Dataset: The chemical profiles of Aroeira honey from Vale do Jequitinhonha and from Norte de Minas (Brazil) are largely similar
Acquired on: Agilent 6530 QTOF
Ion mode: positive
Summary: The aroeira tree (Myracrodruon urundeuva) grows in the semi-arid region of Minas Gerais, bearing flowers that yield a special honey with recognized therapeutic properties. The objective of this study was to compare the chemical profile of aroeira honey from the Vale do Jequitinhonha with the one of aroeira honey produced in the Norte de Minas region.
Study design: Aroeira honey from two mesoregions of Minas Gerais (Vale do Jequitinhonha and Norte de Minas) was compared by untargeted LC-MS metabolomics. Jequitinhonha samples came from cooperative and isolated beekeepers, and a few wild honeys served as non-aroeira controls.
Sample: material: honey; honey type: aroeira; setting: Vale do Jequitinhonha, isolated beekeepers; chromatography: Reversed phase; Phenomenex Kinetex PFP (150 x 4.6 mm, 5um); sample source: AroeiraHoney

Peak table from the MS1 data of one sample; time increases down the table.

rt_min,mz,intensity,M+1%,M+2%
8.88,401.075,9.2e2,-,-
8.88,321.093,8.9e2,-,-
8.88,264.980,3.0e3,-,-
8.88,943.992,2.4e3,26,-
8.88,499.144,1.7e3,-,-
8.88,105.040,1.3e3,-,-
8.88,345.147,1.0e3,-,-
8.88,313.122,9.3e2,-,-
8.89,135.044,2.0e3,-,-
8.89,108.058,9.8e2,-,-
8.89,210.989,9.4e2,-,-
8.89,115.054,8.8e2,-,-
8.90,429.241,1.4e3,-,-
8.90,128.954,1.4e3,-,-
8.90,188.075,1.2e3,-,-
8.90,175.123,1.2e3,-,-
8.90,170.070,9.7e2,-,-
8.91,285.125,2.8e3,-,-
8.91,175.119,9.2e2,-,-
8.91,119.049,8.7e2,-,-
8.92,365.107,1.3e3,-,-
8.92,267.123,1.1e3,-,-
8.92,399.125,1.1e3,-,-
8.92,134.941,9.3e2,-,-
8.93,130.065,2.8e3,-,-
8.93,143.072,1.5e3,-,-
8.94,341.268,1.0e3,-,-
8.94,116.071,9.8e2,-,-
8.94,299.103,2.2e3,-,-
8.94,365.158,1.9e3,-,-
8.94,382.147,1.4e3,-,-
8.94,133.066,1.3e3,-,-
8.95,327.201,2.7e3,-,-
8.95,279.157,1.4e3,-,-
8.95,105.034,1.3e3,-,-
8.95,151.077,1.2e3,-,-
8.96,141.959,1.3e3,-,-
8.96,152.981,9.2e2,-,-
8.97,104.051,1.4e3,-,-
8.97,133.099,1.3e3,-,-
8.97,128.051,1.2e3,-,-
8.97,273.181,1.2e3,-,-
8.97,287.108,9.9e2,-,-
8.97,129.057,9.6e2,-,-
8.98,118.066,2.8e3,-,-
8.98,117.057,2.2e3,-,-
8.98,279.161,1.2e3,-,-
8.99,130.194,1.7e3,-,-
8.99,384.159,1.6e3,36,-
8.99,273.184,1.6e3,-,-
8.99,351.133,1.6e3,-,-
8.99,119.086,9.7e2,-,-
8.99,243.021,9.3e2,-,-
8.99,153.129,2.6e3,-,-
8.99,128.951,1.6e3,-,-
8.99,263.075,9.7e2,-,-
9.00,303.105,2.8e3,-,-
9.00,195.158,1.9e3,-,-
9.00,384.154,1.3e3,-,-
9.00,111.080,1.0e3,-,-
9.00,223.065,1.0e3,-,-
9.00,255.090,9.9e2,-,-
9.00,170.998,9.0e2,-,-
9.01,135.117,2.6e3,-,-
9.01,245.136,2.4e3,-,-
9.01,218.116,1.3e3,-,-
9.01,257.125,1.1e3,-,-
9.02,239.127,1.8e3,-,-
9.02,127.038,1.1e3,-,-
9.03,100.957,1.8e3,-,-
9.03,221.119,1.3e3,-,-
9.03,133.103,1.1e3,-,-
9.04,225.110,1.7e3,-,-
9.04,325.272,1.3e3,-,-
9.04,135.080,8.9e2,-,-
9.05,128.143,1.3e3,-,-
9.05,363.164,3.1e3,-,-
9.05,273.221,9.7e2,-,-
9.05,959.957,8.9e2,-,-
9.06,138.964,1.2e3,-,-
9.06,384.192,8.6e2,-,-
9.07,299.104,2.0e3,-,-
9.07,347.123,2.0e3,-,-
9.07,924.014,1.2e3,-,-
9.07,267.062,1.0e3,-,-
9.07,141.961,1.0e3,-,-
9.07,923.099,9.4e2,-,-
9.07,199.028,9.0e2,-,-
9.08,126.968,1.4e3,-,-
9.08,279.158,1.3e3,-,-
9.08,245.079,1.1e3,-,-
9.09,301.200,1.3e3,-,-
9.09,105.035,1.1e3,-,-
9.10,149.057,1.8e3,-,-
9.10,285.124,1.5e3,-,-
9.10,179.071,1.5e3,-,-
9.10,276.159,1.0e3,-,-
9.10,167.106,9.1e2,-,-
9.10,167.037,8.9e2,-,-
9.10,135.043,1.2e3,-,-
